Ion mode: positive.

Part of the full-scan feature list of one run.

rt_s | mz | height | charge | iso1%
521 | 143.966 | 1.3e1 | - | -
521 | 112.959 | 1.1e1 | - | -
522 | 111.984 | 2.5e1 | - | -
522 | 113.020 | 6.4e0 | - | -
522 | 142.969 | 6.6e0 | - | -
522 | 174.967 | 2.0e0 | - | -
523 | 111.521 | 1.8e1 | - | -
523 | 110.519 | 7.1e0 | - | -
523 | 124.965 | 4.2e0 | - | -
523 | 239.900 | 4.1e0 | - | -
523 | 143.044 | 4.1e0 | - | -
523 | 182.988 | 1.8e1 | - | -
523 | 111.524 | 1.2e1 | - | -
523 | 113.015 | 7.2e0 | - | -
524 | 100.958 | 3.0e0 | - | -
524 | 130.014 | 8.3e0 | - | -
524 | 101.072 | 5.2e0 | - | -
525 | 139.995 | 1.7e1 | - | -
525 | 102.014 | 6.1e0 | - | -
525 | 102.505 | 3.0e0 | - | -
525 | 114.024 | 2.0e0 | - | -
525 | 114.977 | 1.2e1 | - | -
525 | 245.885 | 4.1e0 | - | -
526 | 258.897 | 9.1e0 | - | -
528 | 223.995 | 5.1e0 | - | -
528 | 102.087 | 5.1e0 | - | -
529 | 140.960 | 7.1e0 | - | -
530 | 182.991 | 1.5e1 | - | -
530 | 111.526 | 1.0e1 | - | -
530 | 126.956 | 5.1e0 | - | -
530 | 146.981 | 3.0e0 | - | -
531 | 130.007 | 1.2e1 | - | -
531 | 113.013 | 6.1e0 | - | -
531 | 102.029 | 1.1e1 | - | -
532 | 111.521 | 1.7e1 | - | -
533 | 112.956 | 9.9e0 | - | -
533 | 102.125 | 9.1e0 | - | -
533 | 113.019 | 1.1e1 | - | -
533 | 130.013 | 9.3e0 | - | -
533 | 187.960 | 5.1e0 | - | -
533 | 288.299 | 4.6e0 | - | -
534 | 158.001 | 1.6e1 | - | -
535 | 153.982 | 8.5e0 | - | -
536 | 153.959 | 4.1e0 | - | -
538 | 139.991 | 1.5e1 | - | -
538 | 100.012 | 6.1e0 | - | -
538 | 147.973 | 6.1e0 | - | -
538 | 165.993 | 6.1e0 | - | -
539 | 433.241 | 2.2e1 | - | -
540 | 795.347 | 7.1e0 | - | -
540 | 466.231 | 3.5e1 | - | -
540 | 267.133 | 3.3e1 | - | -
540 | 486.115 | 1.9e1 | - | -
540 | 126.956 | 7.1e0 | - | -
540 | 321.057 | 6.1e0 | - | -
541 | 281.113 | 1.5e1 | - | -
541 | 145.935 | 9.4e0 | - | -
541 | 127.975 | 4.1e0 | - | -
541 | 172.000 | 1.6e1 | - | -
541 | 369.185 | 1.4e1 | - | -
541 | 488.268 | 1.3e1 | - | -
541 | 102.130 | 7.1e0 | - | -
541 | 116.977 | 3.0e0 | - | -
541 | 163.074 | 3.0e0 | - | -
541 | 109.019 | 2.0e0 | - | -
542 | 159.969 | 1.8e1 | - | -
542 | 425.156 | 1.1e1 | - | -
542 | 100.017 | 5.1e0 | - | -
543 | 139.994 | 1.7e1 | - | -
543 | 156.969 | 1.6e1 | - | -
543 | 102.017 | 8.1e0 | - | -
543 | 143.039 | 4.3e0 | - | -
543 | 106.073 | 4.3e0 | - | -
543 | 121.072 | 2.6e1 | - | -
544 | 433.246 | 2.7e1 | - | -
544 | 111.986 | 2.5e1 | - | -
544 | 466.236 | 2.1e1 | - | -
544 | 113.017 | 1.1e1 | - | -
544 | 467.248 | 1.0e1 | - | -
544 | 174.963 | 2.0e0 | - | -
544 | 115.965 | 2.0e1 | - | -
544 | 475.257 | 1.3e1 | - | -
544 | 167.988 | 5.1e0 | - | -
545 | 158.004 | 8.1e0 | - | -
545 | 110.526 | 4.1e0 | - | -
545 | 121.065 | 2.5e1 | - | -
545 | 124.968 | 4.1e0 | - | -
546 | 241.891 | 1.4e1 | - | -
546 | 171.998 | 1.1e1 | - | -
546 | 140.957 | 5.1e0 | - | -
546 | 321.910 | 4.1e0 | - | -
546 | 323.048 | 3.0e0 | - | -
547 | 259.908 | 5.2e0 | - | -
547 | 157.037 | 2.4e0 | - | -
547 | 790.388 | 7.1e0 | - | -
547 | 131.976 | 5.1e0 | - | -
548 | 110.020 | 3.0e1 | - | -
549 | 405.217 | 6.1e0 | - | -
550 | 433.247 | 1.9e1 | - | -
550 | 169.979 | 1.7e1 | - | -
550 | 236.950 | 1.1e1 | - | -
550 | 101.504 | 5.7e0 | - | -
551 | 471.249 | 3.0e0 | - | -
551 | 390.205 | 4.1e0 | - | -
552 | 101.065 | 6.1e0 | - | -
552 | 110.975 | 2.0e0 | - | -
552 | 267.118 | 1.2e1 | - | -
553 | 154.995 | 2.3e1 | - | -
554 | 159.971 | 1.4e1 | - | -
554 | 101.006 | 4.1e0 | - | -
554 | 129.954 | 4.1e0 | - | -
554 | 130.011 | 9.1e0 | - | -
555 | 110.975 | 2.0e0 | - | -
555 | 121.066 | 2.1e1 | - | -
555 | 113.019 | 9.1e0 | - | -
555 | 112.521 | 8.6e0 | - | -
556 | 409.172 | 3.4e1 | - | -
556 | 102.127 | 4.7e0 | - | -
556 | 125.967 | 4.1e0 | - | -
556 | 486.094 | 8.1e0 | - | -
557 | 139.993 | 2.1e1 | - | -
557 | 140.995 | 9.0e0 | - | -
558 | 102.089 | 5.1e0 | - | -
558 | 184.984 | 1.9e1 | - | -
559 | 427.125 | 2.0e0 | - | -
560 | 171.995 | 1.4e1 | - | -
560 | 187.961 | 5.1e0 | - | -
561 | 145.956 | 1.1e1 | - | -
561 | 100.015 | 7.1e0 | - | -
561 | 102.131 | 5.1e0 | - | -
562 | 142.992 | 6.1e0 | - | -
563 | 116.986 | 3.0e0 | - | -
564 | 147.963 | 6.1e0 | - | -
564 | 163.996 | 3.0e0 | - | -
564 | 101.512 | 7.1e0 | - | -
565 | 102.038 | 4.1e0 | - | -
565 | 158.004 | 1.7e1 | - | -
565 | 145.937 | 1.2e1 | - | -
566 | 408.784 | 2.0e0 | - | -
566 | 100.510 | 2.1e1 | - | -
567 | 111.524 | 1.7e1 | - | -
567 | 101.067 | 5.1e0 | - | -
568 | 159.968 | 1.3e1 | - | -
568 | 105.960 | 2.0e0 | - | -
569 | 111.521 | 1.5e1 | - | -
569 | 102.032 | 4.3e0 | - | -
569 | 113.015 | 1.0e1 | - | -
569 | 101.071 | 9.1e0 | - | -
570 | 111.986 | 1.9e1 | - | -
570 | 154.991 | 1.7e1 | - | -
570 | 160.978 | 3.0e0 | - | -
570 | 241.887 | 2.1e1 | - | -
571 | 100.962 | 5.1e0 | - | -
572 | 147.971 | 1.0e1 | - | -
573 | 224.002 | 5.1e0 | - | -
573 | 112.519 | 1.1e1 | - | -
574 | 139.994 | 1.7e1 | - | -
574 | 171.999 | 1.3e1 | - | -
575 | 158.007 | 1.9e1 | - | -
575 | 169.984 | 1.4e1 | - | -
575 | 159.963 | 1.1e1 | - | -
575 | 163.992 | 6.1e0 | - | -
575 | 199.989 | 6.1e0 | - | -
575 | 114.973 | 1.1e1 | - | -
575 | 110.526 | 6.1e0 | - | -
575 | 102.088 | 4.1e0 | - | -
576 | 117.969 | 9.4e0 | - | -
576 | 143.963 | 1.6e1 | - | -
576 | 102.131 | 5.5e0 | - | -
577 | 184.993 | 1.3e1 | - | -
577 | 115.968 | 2.2e1 | - | -
577 | 124.959 | 6.1e0 | - | -
578 | 182.981 | 1.9e1 | - | -
578 | 112.516 | 1.2e1 | - | -
578 | 144.988 | 5.1e0 | - | -
578 | 100.014 | 9.1e0 | - | -
578 | 236.944 | 7.1e0 | - | -
579 | 154.994 | 1.8e1 | - | -
579 | 142.966 | 1.1e1 | - | -
579 | 153.984 | 6.5e0 | - | -
579 | 114.016 | 4.6e0 | - | -
580 | 114.979 | 8.7e0 | - | -
580 | 159.968 | 1.0e1 | - | -
581 | 111.520 | 1.6e1 | - | -
581 | 158.006 | 1.3e1 | - | -
581 | 165.984 | 7.1e0 | - | -
582 | 149.959 | 5.1e0 | - | -
582 | 108.966 | 3.0e0 | - | -
582 | 109.020 | 3.0e0 | - | -
583 | 169.981 | 1.5e1 | - | -
583 | 126.968 | 5.1e0 | - | -
583 | 101.014 | 4.1e0 | - | -
583 | 102.090 | 5.1e0 | - | -
583 | 110.522 | 5.1e0 | - | -
584 | 143.961 | 1.7e1 | - | -
584 | 139.995 | 2.3e1 | - | -
584 | 153.983 | 7.5e0 | - | -
585 | 130.007 | 9.1e0 | - | -
585 | 114.082 | 2.0e0 | - | -
586 | 243.892 | 1.0e1 | - | -
586 | 176.975 | 6.1e0 | - | -
586 | 139.990 | 2.4e1 | - | -
586 | 183.086 | 9.1e0 | - | -
587 | 171.143 | 8.1e0 | - | -
587 | 201.008 | 5.1e0 | - | -
588 | 141.004 | 1.4e1 | - | -
588 | 145.926 | 1.0e1 | - | -
588 | 102.095 | 4.1e0 | - | -
588 | 240.896 | 2.0e0 | - | -
589 | 110.530 | 4.1e0 | - | -
590 | 159.970 | 1.2e1 | - | -
591 | 100.018 | 7.2e0 | - | -
591 | 102.095 | 4.1e0 | - | -
591 | 217.108 | 2.0e0 | - | -
591 | 100.511 | 2.4e1 | - | -
591 | 110.520 | 7.1e0 | - | -
592 | 171.166 | 3.0e0 | - | -
593 | 153.980 | 7.1e0 | - | -
593 | 182.985 | 1.0e1 | - | -
593 | 130.012 | 9.1e0 | - | -
593 | 187.961 | 4.1e0 | - | -
594 | 124.956 | 5.1e0 | - | -
594 | 117.960 | 1.2e1 | - | -
595 | 113.021 | 1.2e1 | - | -
595 | 101.968 | 3.0e0 | - | -
595 | 183.089 | 6.1e0 | - | -
596 | 111.523 | 2.6e1 | - | -
596 | 154.994 | 1.7e1 | - | -
596 | 169.979 | 1.6e1 | - | -
596 | 109.023 | 3.0e0 | - | -
597 | 102.509 | 4.1e0 | - | -
597 | 113.017 | 1.3e1 | - | -
598 | 115.968 | 2.3e1 | - | -
598 | 503.295 | 2.0e0 | - | -
598 | 142.966 | 6.1e0 | - | -
598 | 102.035 | 5.2e0 | - | -
598 | 109.023 | 3.0e0 | - | -
599 | 110.020 | 3.5e1 | - | -
599 | 116.976 | 3.0e0 | - | -
600 | 143.967 | 1.9e1 | - | -
600 | 258.897 | 1.6e1 | - | -
600 | 100.015 | 5.1e0 | - | -
601 | 139.994 | 2.1e1 | - | -
601 | 169.983 | 1.3e1 | - | -
601 | 245.873 | 6.1e0 | - | -
601 | 110.519 | 4.1e0 | - | -
601 | 145.985 | 4.1e0 | - | -
601 | 109.019 | 2.0e0 | - | -
602 | 129.949 | 3.0e0 | - | -
602 | 131.969 | 3.0e0 | - | -
602 | 165.987 | 8.5e0 | - | -
603 | 100.510 | 2.5e1 | - | -
603 | 169.989 | 9.1e0 | - | -
603 | 203.046 | 2.0e0 | - | -
603 | 241.892 | 2.0e1 | - | -
603 | 199.989 | 9.1e0 | - | -
603 | 129.949 | 3.0e0 | - | -
604 | 184.983 | 1.8e1 | - | -
605 | 154.994 | 1.9e1 | - | -
605 | 114.965 | 8.1e0 | - | -
605 | 102.036 | 6.1e0 | - | -
606 | 158.007 | 1.5e1 | - | -
606 | 156.987 | 1.0e1 | - | -
606 | 176.971 | 5.1e0 | - | -
606 | 129.954 | 3.0e0 | - | -
606 | 109.526 | 3.0e0 | - | -
607 | 114.013 | 5.1e0 | - | -
607 | 102.134 | 4.8e0 | - | -
607 | 208.967 | 3.0e0 | - | -
608 | 113.016 | 1.0e1 | - | -
608 | 101.076 | 9.1e0 | - | -
608 | 204.970 | 4.1e0 | - | -
608 | 125.960 | 4.1e0 | - | -
608 | 168.002 | 3.0e0 | - | -
608 | 112.964 | 1.1e1 | - | -
608 | 112.520 | 1.0e1 | - | -
608 | 223.995 | 6.1e0 | - | -
608 | 111.124 | 4.1e0 | - | -
609 | 696.417 | 4.1e0 | - | -
609 | 354.285 | 2.5e1 | - | -
609 | 415.219 | 1.6e1 | - | -
610 | 730.292 | 3.6e1 | 1 | 47
610 | 110.019 | 3.4e1 | - | -
610 | 700.357 | 1.2e1 | - | -
610 | 335.273 | 1.2e1 | - | -
610 | 366.153 | 1.1e1 | - | -
610 | 346.306 | 1.0e1 | - | -
610 | 130.010 | 9.1e0 | - | -
610 | 149.015 | 4.1e0 | - | -
610 | 102.507 | 3.0e0 | - | -
610 | 124.959 | 3.0e0 | - | -
610 | 111.523 | 2.1e1 | - | -
611 | 677.381 | 7.1e0 | - | -
611 | 153.984 | 5.1e0 | - | -
611 | 659.374 | 2.4e1 | - | -
612 | 110.022 | 2.7e1 | - | -
612 | 367.150 | 2.1e1 | - | -
612 | 699.366 | 2.1e1 | - | -
613 | 573.260 | 4.1e0 | - | -
614 | 143.967 | 1.9e1 | - | -
614 | 117.967 | 9.2e0 | - | -
614 | 101.506 | 9.1e0 | - | -
614 | 142.973 | 4.1e0 | - | -
614 | 140.997 | 1.9e1 | - | -
615 | 101.065 | 6.4e0 | - | -
615 | 100.014 | 6.1e0 | - | -
616 | 111.983 | 1.8e1 | - | -
616 | 113.015 | 1.1e1 | - | -
616 | 139.994 | 2.3e1 | - | -
617 | 335.263 | 1.9e1 | - | -
617 | 111.520 | 1.3e1 | - | -
617 | 182.981 | 1.0e1 | - | -
617 | 126.965 | 6.1e0 | - | -
617 | 130.007 | 9.1e0 | - | -
617 | 159.973 | 9.1e0 | - | -
617 | 125.965 | 5.1e0 | - | -
617 | 102.137 | 5.1e0 | - | -
618 | 139.989 | 2.8e1 | - | -
618 | 497.320 | 1.6e1 | - | -
618 | 155.003 | 1.4e1 | - | -
618 | 223.999 | 6.1e0 | - | -
618 | 191.180 | 4.1e0 | - | -
619 | 346.303 | 1.0e1 | - | -
619 | 144.985 | 5.5e0 | - | -
619 | 129.960 | 2.0e0 | - | -
620 | 184.990 | 2.5e1 | - | -
621 | 149.954 | 4.1e0 | - | -
621 | 479.292 | 3.0e0 | - | -
621 | 102.014 | 3.0e0 | - | -
622 | 417.229 | 4.1e0 | - | -
622 | 243.889 | 9.8e0 | - | -
623 | 201.014 | 7.1e0 | - | -
623 | 102.090 | 4.1e0 | - | -
624 | 111.522 | 1.9e1 | - | -
624 | 117.963 | 1.2e1 | - | -
624 | 126.962 | 6.1e0 | - | -
624 | 176.992 | 2.0e0 | - | -
625 | 113.018 | 1.1e1 | - | -
625 | 453.245 | 5.1e0 | - | -
625 | 163.986 | 3.0e0 | - | -
625 | 731.299 | 2.5e1 | - | -
625 | 159.970 | 1.8e1 | - | -
626 | 699.356 | 3.7e1 | - | -
626 | 100.511 | 2.3e1 | - | -
626 | 515.331 | 1.1e1 | - | -
627 | 171.997 | 1.3e1 | - | -
627 | 728.302 | 4.1e0 | - | -
627 | 702.381 | 3.0e0 | - | -
628 | 182.980 | 1.4e1 | - | -
628 | 112.964 | 1.2e1 | - | -
629 | 101.013 | 4.3e0 | - | -
629 | 139.989 | 1.9e1 | - | -
629 | 142.961 | 5.1e0 | - | -
629 | 729.300 | 3.0e0 | - | -
630 | 102.134 | 7.1e0 | - | -
630 | 100.962 | 6.1e0 | - | -
630 | 243.220 | 4.3e0 | - | -
630 | 109.020 | 4.1e0 | - | -
631 | 359.247 | 3.0e0 | - | -
631 | 699.364 | 3.2e1 | - | -
631 | 335.265 | 2.6e1 | - | -
631 | 408.783 | 2.0e0 | - | -
632 | 731.308 | 1.8e1 | 1 | 46
632 | 413.249 | 4.1e0 | - | -
633 | 477.288 | 2.9e1 | - | -
633 | 145.942 | 1.9e1 | - | -
633 | 185.995 | 3.0e0 | - | -
633 | 282.906 | 6.8e0 | - | -
633 | 126.961 | 5.1e0 | - | -
633 | 143.044 | 4.5e0 | - | -
633 | 138.976 | 4.4e0 | - | -
634 | 143.967 | 1.9e1 | - | -
634 | 112.519 | 1.3e1 | - | -
634 | 110.525 | 6.1e0 | - | -
634 | 1250.941 | 2.0e0 | - | -
635 | 144.982 | 1.0e1 | - | -
635 | 167.986 | 4.1e0 | - | -
635 | 154.987 | 1.4e1 | - | -
636 | 127.970 | 4.1e0 | - | -
636 | 117.963 | 8.1e0 | - | -
637 | 165.989 | 9.5e0 | - | -
637 | 130.008 | 9.1e0 | - | -
637 | 144.988 | 9.1e0 | - | -
637 | 730.320 | 1.6e1 | - | -
637 | 100.013 | 1.0e1 | - | -
637 | 188.984 | 4.1e0 | - | -
637 | 450.239 | 3.0e0 | - | -
638 | 154.994 | 1.5e1 | - | -
638 | 112.964 | 1.5e1 | - | -
638 | 101.071 | 1.0e1 | - | -
639 | 336.264 | 8.1e0 | - | -
639 | 368.154 | 7.1e0 | - | -
640 | 477.283 | 2.4e1 | - | -
640 | 124.966 | 2.0e0 | - | -
640 | 223.993 | 9.1e0 | - | -
640 | 410.810 | 2.0e0 | - | -
642 | 130.969 | 3.2e1 | - | -
642 | 139.992 | 2.6e1 | - | -
643 | 353.281 | 3.4e1 | - | -
643 | 699.369 | 1.8e1 | - | -
